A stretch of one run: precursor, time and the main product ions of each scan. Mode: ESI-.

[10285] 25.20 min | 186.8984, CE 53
low: 109.9368
mid: 186.8997
high: 122.8958
top: 61.9883

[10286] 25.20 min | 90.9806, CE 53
top: 50.9297,54.5751,57.3071,60.2751,60.9990,61.1397,65.2539,79.6872

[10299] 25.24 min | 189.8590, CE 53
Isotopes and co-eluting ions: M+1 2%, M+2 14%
mid: 189.8592
high: 161.8772
top: 61.9883,143.8666

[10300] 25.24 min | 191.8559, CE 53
low: 63.9926,149.1722
mid: 191.8561
high: 163.8742
top: 61.9883,145.8636

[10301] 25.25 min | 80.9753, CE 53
top: 52.3220,71.9564

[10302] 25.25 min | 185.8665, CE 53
mid: 57.9755,110.0429,161.8824
high: 157.8847
top: 61.9883,139.8741

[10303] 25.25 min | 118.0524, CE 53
high: 77.1674
top: 72.0093,74.0251

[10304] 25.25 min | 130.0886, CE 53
low: 60.9860,88.0414,91.9893,91.9943
mid: 130.0893
top: 61.9883

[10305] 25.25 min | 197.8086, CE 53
mid: 109.0585,124.1158,133.0401,160.8427
high: 162.8407
top: 61.9884

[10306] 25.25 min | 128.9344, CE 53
mid: 62.1381
high: 91.9926
top: 84.9435

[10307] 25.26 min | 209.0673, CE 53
high: 58.7069,59.4869
top: 61.9882,91.9911,126.4356,129.2338

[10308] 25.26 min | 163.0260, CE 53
mid: 66.0338
high: 91.9922
top: 61.9883

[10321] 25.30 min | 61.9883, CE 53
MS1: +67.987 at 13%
top: 61.9883

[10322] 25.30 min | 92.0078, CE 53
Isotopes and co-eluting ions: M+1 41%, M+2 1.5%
top: 51.5072,54.9454,65.4602,68.6163,74.6702,86.5411

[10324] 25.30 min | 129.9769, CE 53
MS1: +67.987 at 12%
low: 91.9927,115.8973,116.8803
top: 61.9883

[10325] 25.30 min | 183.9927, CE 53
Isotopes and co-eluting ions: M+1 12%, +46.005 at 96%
mid: 57.9755,73.0218,113.9907
top: 68.9959,69.9993

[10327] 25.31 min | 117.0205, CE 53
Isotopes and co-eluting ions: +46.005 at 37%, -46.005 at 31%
mid: 88.9465,91.9897,99.9269
high: 117.0206
top: 73.0298

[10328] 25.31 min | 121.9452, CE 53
mid: 60.9236,91.9890,94.0307
top: 61.9883

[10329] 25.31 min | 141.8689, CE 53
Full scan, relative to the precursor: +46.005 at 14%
top: 51.0450,71.9117,77.9386,91.9921,104.8671

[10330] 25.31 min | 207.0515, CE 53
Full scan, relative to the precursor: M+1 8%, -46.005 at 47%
high: 56.6609,72.5662,85.2635,102.7127,113.4818,144.4040,202.3468
top: 61.9883,91.9929

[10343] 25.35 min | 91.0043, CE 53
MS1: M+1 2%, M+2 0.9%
top: 51.4404,53.4429,57.9606,59.5962,62.9072,66.1656,78.7509

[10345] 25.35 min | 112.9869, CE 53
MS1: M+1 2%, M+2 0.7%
low: 112.9871
top: 68.9959

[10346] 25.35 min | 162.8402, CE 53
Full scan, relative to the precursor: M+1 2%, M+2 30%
low: 60.9302
mid: 61.9884,91.9903
top: 162.8404

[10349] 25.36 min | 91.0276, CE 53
top: 53.0936,54.6528,87.1392

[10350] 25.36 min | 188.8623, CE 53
mid: 52.0509,58.9878,62.9856,124.8929,160.8806,169.8260
high: 142.8702
top: 61.9883

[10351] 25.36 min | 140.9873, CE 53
top: 53.0652,56.4491,63.1952,66.0195,67.6027,77.5620,91.9914

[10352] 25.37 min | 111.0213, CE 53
high: 50.3626,74.8495
top: 59.3504,64.7157,67.3765,80.0211,91.9939,99.6154,111.0215

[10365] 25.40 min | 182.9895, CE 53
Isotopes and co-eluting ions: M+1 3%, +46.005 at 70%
high: 112.9871
top: 68.9958

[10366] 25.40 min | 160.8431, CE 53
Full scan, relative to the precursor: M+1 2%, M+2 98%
low: 74.0973,76.2178,80.3249,84.8505,91.9916,114.2172,118.4672,140.7152
top: 160.8435

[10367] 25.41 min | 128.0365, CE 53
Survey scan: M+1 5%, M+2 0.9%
mid: 51.0309,60.0084,91.9878,91.9929,93.9965
top: 128.0369

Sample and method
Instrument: Thermo Q Exactive Orbitrap
Run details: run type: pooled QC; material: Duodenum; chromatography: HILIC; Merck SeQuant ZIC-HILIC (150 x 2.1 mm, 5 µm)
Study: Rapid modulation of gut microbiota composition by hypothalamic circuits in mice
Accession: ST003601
